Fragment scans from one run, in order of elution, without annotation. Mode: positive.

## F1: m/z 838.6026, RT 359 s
mz: [780.5523,838.6053,184.0734]
rel_int: [100,15,10]

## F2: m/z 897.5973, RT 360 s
mz: [703.5735,184.0738,897.6022,685.5667]
rel_int: [100,17,17,1]

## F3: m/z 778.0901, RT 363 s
mz: [756.5508,757.5546,184.0733,758.5573,719.4632,595.4681,185.0764,573.4902,719.5338,725.5543,726.5590,703.5764,146.9825]
rel_int: [100,65,58,28,14,11,5,3,2,2,2,2,1]

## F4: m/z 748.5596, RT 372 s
mz: [748.5662,184.0733,607.5048,690.5378,528.5167,186.0796,185.0751,187.0831,733.5533,732.5369,719.0319,607.5286]
rel_int: [100,16,9,7,4,2,2,1,1,1,1,1]

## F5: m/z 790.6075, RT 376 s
mz: [732.5521,184.0732,756.5475,757.5529,369.3523,649.5181]
rel_int: [100,18,3,3,2,1]

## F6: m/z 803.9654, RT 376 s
mz: [783.5685,782.5641,184.0729,784.5698,185.0766,781.5642,745.5374,781.0355,745.5638]
rel_int: [100,99,49,16,5,3,2,1,1]

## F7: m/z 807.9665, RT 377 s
mz: [184.0729,185.0761,804.9753,125.0003,86.0981,497.3422,496.3376,624.5037]
rel_int: [100,34,11,8,3,2,1,1]

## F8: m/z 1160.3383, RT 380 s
mz: [782.5700,1160.3331,806.5612,758.5678,780.5432,732.5493,804.5474,783.5701,184.0731,756.5598,805.5464,733.5510,718.5967,759.5710]
rel_int: [100,60,43,41,41,31,30,28,17,13,8,8,8,6]

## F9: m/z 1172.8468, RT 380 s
mz: [782.5623,804.5435,758.5690,1172.8331,780.5511,805.5522,783.5676,184.0730,806.5632,781.5424,759.5696,721.4719,745.4753,784.5499]
rel_int: [100,28,23,18,17,17,12,9,8,7,6,3,3,2]

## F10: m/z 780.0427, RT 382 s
mz: [759.5727,758.5692,184.0738,760.5742,185.0767]
rel_int: [100,80,57,37,6]

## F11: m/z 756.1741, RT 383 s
mz: [184.0730,733.5731,186.0786,86.0961,125.0002,734.5481,735.5717]
rel_int: [100,5,4,4,3,2,1]

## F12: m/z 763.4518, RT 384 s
mz: [184.0730,186.0774,185.0765,187.0821,188.0832,759.5743,749.5916,125.0044]
rel_int: [100,64,53,21,11,5,5,4]

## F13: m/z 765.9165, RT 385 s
mz: [624.5023,580.5331,579.5290,184.0729,732.5450,623.4974,758.5660,756.5493,623.5136,185.0795]
rel_int: [100,11,10,10,4,3,2,2,1,1]

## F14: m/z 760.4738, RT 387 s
mz: [184.0732,185.0763,186.0779,758.1257,125.0002,86.0979,497.3418]
rel_int: [100,45,18,6,4,2,1]

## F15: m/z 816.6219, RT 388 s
mz: [758.5676,816.6172,184.0736,808.5806,782.5657,783.5731,806.5712]
rel_int: [100,18,14,2,2,1,1]

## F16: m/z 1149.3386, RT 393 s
mz: [758.5670,782.5667,759.5717,184.0735,1149.3385,781.5530,780.5488,746.5650,747.5657,760.5772,732.5548,783.5703,784.5822,808.5829]
rel_int: [100,41,20,9,8,7,7,6,5,5,2,2,2,2]

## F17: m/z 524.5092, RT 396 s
mz: [506.4925,250.2535,236.2363,488.4839,524.5061,184.0760,224.2378,268.2608,238.2479,254.2497,476.5016,507.4241,476.4668,104.1088]
rel_int: [100,32,32,10,8,5,4,4,4,3,3,2,2,2]

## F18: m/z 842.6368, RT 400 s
mz: [784.5808,842.6340,184.0733]
rel_int: [100,15,10]

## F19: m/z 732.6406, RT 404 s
mz: [184.0735,185.0766,714.5946,730.2593,125.0002,86.0978]
rel_int: [100,21,5,3,2,1]

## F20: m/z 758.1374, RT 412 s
mz: [184.0734,739.6084,124.9991,86.0979]
rel_int: [100,3,3,1]

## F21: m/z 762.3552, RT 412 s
mz: [184.0733,185.0764,186.0777,124.9997,760.1441,86.0976]
rel_int: [100,26,7,4,2,2]

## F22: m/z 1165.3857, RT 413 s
mz: [760.5787,810.5935,761.5898,184.0731,762.5746,734.5602,835.5992,735.5720,808.5697,785.5916,811.5985,809.5666,782.5719,784.5947]
rel_int: [100,37,16,9,5,4,4,3,3,3,3,2,2,2]

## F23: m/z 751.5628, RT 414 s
mz: [362.2776,361.2741,610.5272,390.2766,391.2800,388.2935,387.2878,733.5342,484.2830,485.2852,364.2606,609.5255,365.2621,292.2988]
rel_int: [100,88,84,63,52,20,18,11,10,10,7,6,5,5]

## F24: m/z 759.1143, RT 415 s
mz: [184.0735,185.0771,124.9999,740.6088,86.0978]
rel_int: [100,6,3,2,2]

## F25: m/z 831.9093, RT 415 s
mz: [810.6001,811.5977,184.0732,812.6031,773.5833,185.0764]
rel_int: [100,95,49,8,7,5]

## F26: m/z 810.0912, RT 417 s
mz: [184.0733,125.0001,807.9981,86.0971,524.3706]
rel_int: [100,3,3,2,2]

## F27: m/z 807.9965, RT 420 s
mz: [787.6009,786.5980,184.0734,788.6019,185.0759,125.0000]
rel_int: [100,90,62,18,5,1]

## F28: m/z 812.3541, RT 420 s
mz: [184.0733,185.0763,186.0774,125.0002,809.9985,86.0979]
rel_int: [100,23,5,3,3,2]

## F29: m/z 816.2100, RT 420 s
mz: [786.6022,810.5965,184.0741,787.5956,811.5916,186.0770,185.0751,812.6037,811.6292,799.6207,761.5103,780.5693,798.5793,787.6436]
rel_int: [100,91,76,65,63,19,16,12,8,5,5,4,3,3]

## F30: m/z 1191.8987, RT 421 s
mz: [786.5991,810.5981,787.6015,811.6022,184.0731,788.6120,760.5898,761.5836,812.6170,836.6154,808.5778]
rel_int: [100,52,47,27,9,2,2,2,2,1,1]

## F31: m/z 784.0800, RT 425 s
mz: [184.0731,762.5844,763.5891,761.5877,185.0765,627.5342,760.5911,125.0002,341.3045,724.5054,86.0990,628.5287]
rel_int: [100,5,4,4,4,4,3,2,2,1,1,1]

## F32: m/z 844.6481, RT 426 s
mz: [786.5981,844.6492,184.0732]
rel_int: [100,16,11]

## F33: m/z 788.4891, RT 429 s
mz: [184.0733,185.0764,186.0776,786.0739,125.0002]
rel_int: [100,38,13,6,3]

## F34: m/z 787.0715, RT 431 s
mz: [184.0731,125.0003,784.0703,86.0982,524.3706,185.0761]
rel_int: [100,6,6,3,2,1]

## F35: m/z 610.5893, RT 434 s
mz: [610.5840,575.4920,59.0636,534.5231,312.2595,593.5093,339.2777,338.2764,311.2560,313.2621,337.2742,264.2678,355.0733,283.2662]
rel_int: [100,28,20,5,4,4,3,3,3,3,2,2,2,1]

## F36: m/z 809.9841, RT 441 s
mz: [184.0728,626.5150,185.0765,788.6017,750.5023,750.5659,787.5928,124.9992,604.5306,750.5288,789.6268]
rel_int: [100,5,5,4,3,3,3,2,2,2,1]

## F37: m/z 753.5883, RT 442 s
mz: [362.2776,361.2738,612.5419,392.2928,393.2953,485.2855,484.2829,735.5503,203.1789,611.5386,307.2993,294.3158,308.3029,295.3174]
rel_int: [100,89,65,63,54,9,8,8,5,5,5,5,4,4]

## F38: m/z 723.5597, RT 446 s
mz: [582.5395,723.5593,580.5358,581.5391,579.5335]
rel_int: [100,72,24,20,5]

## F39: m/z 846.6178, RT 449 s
mz: [788.6137,184.0737]
rel_int: [100,12]

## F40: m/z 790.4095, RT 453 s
mz: [184.0737,185.0765,186.0771,788.0855,125.0001]
rel_int: [100,23,9,4,2]

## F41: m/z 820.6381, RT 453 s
mz: [762.5979,184.0736,679.5616]
rel_int: [100,27,1]

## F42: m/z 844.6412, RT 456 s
mz: [786.5990,844.6338,184.0738,682.6328,785.5454,664.6222,785.6592]
rel_int: [100,39,11,5,3,2,2]

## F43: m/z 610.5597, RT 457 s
mz: [575.5031,339.2903,311.2586,313.2743,337.2742,593.5129,355.0689,263.2374,221.0845,281.0521]
rel_int: [100,41,38,24,19,8,5,1,1,1]

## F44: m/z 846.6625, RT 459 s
mz: [788.6154,846.6615,184.0738]
rel_int: [100,21,11]

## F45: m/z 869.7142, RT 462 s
mz: [811.6468,184.0734,869.7120,810.6049,810.5767]
rel_int: [100,11,6,2,1]

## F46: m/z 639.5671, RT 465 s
mz: [639.5708,604.5257,339.2847,340.2884,341.2924,338.2737,342.2962,337.2713,622.5301,602.5187,603.5255,622.3258,622.3152,601.5118]
rel_int: [100,85,34,21,17,14,14,13,11,10,8,6,6,6]

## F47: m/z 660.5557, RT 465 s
mz: [339.2884,660.5495,625.5137,643.5255,287.2361,361.2714,269.2257,203.1801,337.2762,265.2542,201.1624,338.2061,313.2783,289.2478]
rel_int: [100,92,58,45,16,14,7,5,3,2,2,2,2,2]

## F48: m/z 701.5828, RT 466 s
mz: [701.5770,59.0634,184.0734]
rel_int: [100,14,4]

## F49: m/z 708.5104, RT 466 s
mz: [708.5084,663.4525,551.3245,667.2332,607.3934,495.2635,607.3740,651.1893,439.2030,651.2254,383.1359,706.2405,611.1545,567.5569]
rel_int: [100,69,23,22,22,17,10,2,2,2,1,1,1,1]

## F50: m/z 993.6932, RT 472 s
mz: [799.6628,993.6871,184.0728,933.6237,933.6512]
rel_int: [100,27,11,2,2]

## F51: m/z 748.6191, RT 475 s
mz: [748.6163,184.0734,607.5586,311.2984,496.3297]
rel_int: [100,17,16,1,1]

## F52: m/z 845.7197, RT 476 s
mz: [787.6642,845.7104,184.0731,787.5883,786.5990]
rel_int: [100,15,13,3,1]

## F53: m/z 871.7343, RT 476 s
mz: [813.6796,871.7278,184.0732,813.6089]
rel_int: [100,15,15,3]

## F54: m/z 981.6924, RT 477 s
mz: [787.6631,981.6934,184.0735]
rel_int: [100,23,13]

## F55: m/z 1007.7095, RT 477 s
mz: [813.6777,1007.7053,184.0734]
rel_int: [100,22,11]

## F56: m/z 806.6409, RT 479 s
mz: [806.6345,748.6174,184.0732,387.2887,361.2727,665.5815,446.3381,747.4887,777.1066,623.4916,604.5984,623.5134,586.5958,311.2938]
rel_int: [100,27,15,4,3,3,3,2,2,1,1,1,1,1]

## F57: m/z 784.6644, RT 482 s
mz: [184.0733,766.6511,604.5985,264.2681,586.5849,725.5003,601.5114,643.5940,236.2349,219.1751,185.0759,782.0535,749.6144]
rel_int: [100,81,38,15,11,6,5,5,4,4,4,4,3]

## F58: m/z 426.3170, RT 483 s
mz: [426.3179,417.3137,409.2815,162.9500,101.0595,180.9584,264.2713,184.0687,240.0245,409.2348,262.2498,409.3098,391.2275,288.9379]
rel_int: [100,18,16,7,5,4,4,4,3,2,2,2,2,1]

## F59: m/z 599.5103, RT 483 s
mz: [599.5097,59.0647,564.5040,326.2734,564.5175,195.0436,564.4786]
rel_int: [100,31,12,6,4,2,1]

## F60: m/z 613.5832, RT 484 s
mz: [578.5209,340.2934,313.2741,314.2777,339.2897,596.5321,577.5156,342.3067]
rel_int: [100,16,15,14,13,4,2,1]

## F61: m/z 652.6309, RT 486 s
mz: [652.6296,59.0642,339.2893,381.2973,355.2853,337.2780,379.2805,576.5783,617.5381,236.2337,603.5423,396.3366,355.3263,617.5648]
rel_int: [100,12,9,6,5,4,4,4,3,3,2,2,2,2]

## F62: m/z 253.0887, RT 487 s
mz: [195.0367,116.9681,59.0632,253.0921,134.9797,88.9383,152.9866,114.9519]
rel_int: [100,55,35,10,6,2,2,2]

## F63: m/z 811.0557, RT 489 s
mz: [751.5811,184.0731,627.5861,792.6686,630.6196,262.2515,750.5774,751.5360,751.5071,612.6212,808.0332,612.5992,626.5766,605.5436]
rel_int: [100,78,62,54,34,12,12,10,9,6,5,5,5,4]

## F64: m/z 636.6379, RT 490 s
mz: [636.6378,601.5169,59.0638,337.2784,578.5710,339.2892,619.5500,603.5170,264.2708]
rel_int: [100,25,17,8,5,3,2,2,1]

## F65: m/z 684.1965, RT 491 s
mz: [684.2001,429.0891,341.0164,355.0728,281.0524,221.0863,266.9934,324.9841,400.9833,147.0665,445.1022,207.0332,359.0268,73.0481]
rel_int: [100,21,16,12,5,4,2,2,2,2,2,1,1,1]

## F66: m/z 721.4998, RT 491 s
mz: [721.5038,580.5513,100.1121,59.0618,59.0683,580.5195]
rel_int: [100,8,7,3,2,1]

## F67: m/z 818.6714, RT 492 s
mz: [760.5816,184.0735,813.6793,801.6728,185.0746,759.5798,764.5723,813.7142,652.5865,812.6506,801.6245,766.6122,764.6107,760.6633]
rel_int: [100,43,16,11,6,6,4,3,3,2,2,2,2,2]

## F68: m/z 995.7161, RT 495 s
mz: [801.6786,995.7043,184.0733,783.6631]
rel_int: [100,21,12,1]

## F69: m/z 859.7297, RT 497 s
mz: [801.6792,859.7292,184.0733,385.2710,823.6691]
rel_int: [100,21,13,1,1]

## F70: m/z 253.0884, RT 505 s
mz: [195.0367,116.9684,59.0636,253.0911,134.9796,152.9891,114.9517,88.9381]
rel_int: [100,59,42,11,6,3,2,2]

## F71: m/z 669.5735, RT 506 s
mz: [59.0626,116.9740,371.0530,195.0376,283.2606,60.0622]
rel_int: [100,22,20,11,9,8]

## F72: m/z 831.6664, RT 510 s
mz: [831.6721,184.0724,195.0343,773.6496,824.6759,828.1734,773.5927,823.6425,778.6091,823.6542,765.5955,764.5992,771.6129,825.6902]
rel_int: [100,11,9,9,9,5,5,4,4,4,3,3,3,2]

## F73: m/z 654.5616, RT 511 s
mz: [654.5619,636.6282,381.2992,383.3146,549.4924,355.2827,264.2686,618.6165,409.3300,549.4641,409.3397,577.5164,282.2823,637.3118]
rel_int: [100,49,42,28,20,17,16,14,8,6,5,5,5,4]

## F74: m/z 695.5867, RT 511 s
mz: [695.5855,632.6273,59.0627,580.5178,264.2696,654.3018,650.6166]
rel_int: [100,16,10,9,7,5,5]

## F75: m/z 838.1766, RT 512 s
mz: [778.6057,654.6128,779.6100,655.6202,184.0724,815.6739,264.2637,644.5942]
rel_int: [100,76,16,5,4,2,2,2]

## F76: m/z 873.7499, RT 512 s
mz: [815.6976,873.7382,184.0739,814.5674]
rel_int: [100,13,12,3]

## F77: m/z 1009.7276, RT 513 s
mz: [815.6982,1009.7234,184.0753,797.6950,815.6164,837.6852]
rel_int: [100,31,11,2,1,1]

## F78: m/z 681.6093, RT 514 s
mz: [681.6038,59.0634,576.5055,408.3202,664.4451,383.3182,605.5936,407.3160,384.3200,664.4684,548.4923,552.3322,382.3023,381.2979]
rel_int: [100,49,32,17,15,14,14,12,11,11,6,5,5,5]

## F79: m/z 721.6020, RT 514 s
mz: [721.6068,604.5934,59.0630,622.6203,580.5427,236.2412,586.5884,264.2664,370.3593,667.4628,602.6931,254.2491,184.0734,369.3580]
rel_int: [100,37,13,11,7,6,5,4,3,3,2,2,1,1]

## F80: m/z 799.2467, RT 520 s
mz: [799.2448,411.0446,217.0177,605.0712,59.0636,184.0738,587.0665,782.5667,760.5742,781.0678,781.6055,782.5443,781.5408,393.0330]
rel_int: [100,32,18,12,8,8,4,4,3,2,2,2,2,1]

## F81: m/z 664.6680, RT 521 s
mz: [664.6700,646.6312,59.0625,279.2868,647.6699,647.5235,647.5666,278.2830,647.6810,611.3650,646.6602,628.6091,606.5919,647.5558]
rel_int: [100,20,11,7,4,4,4,3,3,3,2,2,2,1]

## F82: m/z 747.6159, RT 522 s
mz: [747.6180,630.6155,648.6332,184.0745,59.0625,262.2507,59.0669,403.2534,625.3024,185.0773,612.6044,135.1246,403.2307]
rel_int: [100,36,16,7,6,6,3,2,2,1,1,1,1]

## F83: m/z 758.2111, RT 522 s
mz: [758.2187,184.0729,429.0874,281.0514,503.1077,355.0728,299.0678,341.0149,503.0853,415.0365,221.0829,755.7656,344.9750,295.1085]
rel_int: [100,18,13,13,10,9,5,5,5,4,3,3,2,2]

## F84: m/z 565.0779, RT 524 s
mz: [371.0547,195.0357,329.0071,565.0787,353.0394,116.9692,268.9474,310.9998]
rel_int: [100,23,13,10,3,3,2,2]

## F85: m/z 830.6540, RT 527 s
mz: [195.0356,184.0728,185.0765,116.9679,618.6202,828.0664,771.4943]
rel_int: [100,98,13,5,4,3,3]

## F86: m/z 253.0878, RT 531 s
mz: [195.0360,116.9687,59.0634,253.0903,134.9776,152.9886,88.9378,114.9530]
rel_int: [100,71,44,9,6,3,2,2]

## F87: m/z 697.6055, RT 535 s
mz: [697.6025,59.0637,634.6421,268.1897,369.3506,267.1919,695.3488,165.0935,680.5496,264.2662,370.3586,166.0920,370.3401,311.2176]
rel_int: [100,15,14,11,11,10,5,4,3,3,3,3,3,2]

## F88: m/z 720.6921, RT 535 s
mz: [720.6956,369.3507,579.5306,561.4842,184.0693,461.3624,573.4955,59.0630,685.5679,621.6641,423.3421,685.5956,685.4256,644.6387]
rel_int: [100,26,21,14,8,8,7,7,4,3,3,2,2,2]

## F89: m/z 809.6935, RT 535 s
mz: [749.6121,750.5710,184.0730,750.5040,626.5855,536.4373,604.5510,626.5170,792.6635,432.3487,563.4573,510.4227,564.4522,538.4639]
rel_int: [100,72,58,26,26,23,17,16,15,15,15,14,13,11]

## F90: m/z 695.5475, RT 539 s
mz: [695.5463,632.6306,650.6417,267.1844,264.2680,165.0910,614.6176,660.5960,282.2776,580.5375,252.2688,602.6174,678.4617,396.3595]
rel_int: [100,56,23,18,15,6,6,3,2,2,1,1,1,1]

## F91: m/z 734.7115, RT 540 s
mz: [734.7080,437.3609,601.5164,573.4825,463.3777,545.4583,435.3479,547.4673,491.4107,489.3900,184.0720,717.6120,517.4176,519.4333]
rel_int: [100,45,33,25,25,20,17,16,15,13,12,10,9,8]

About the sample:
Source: Homo sapiens
Time: 3 months
Material: serum
Treatment: aromatase inhibitor therapy
Method: positive mode
Clinical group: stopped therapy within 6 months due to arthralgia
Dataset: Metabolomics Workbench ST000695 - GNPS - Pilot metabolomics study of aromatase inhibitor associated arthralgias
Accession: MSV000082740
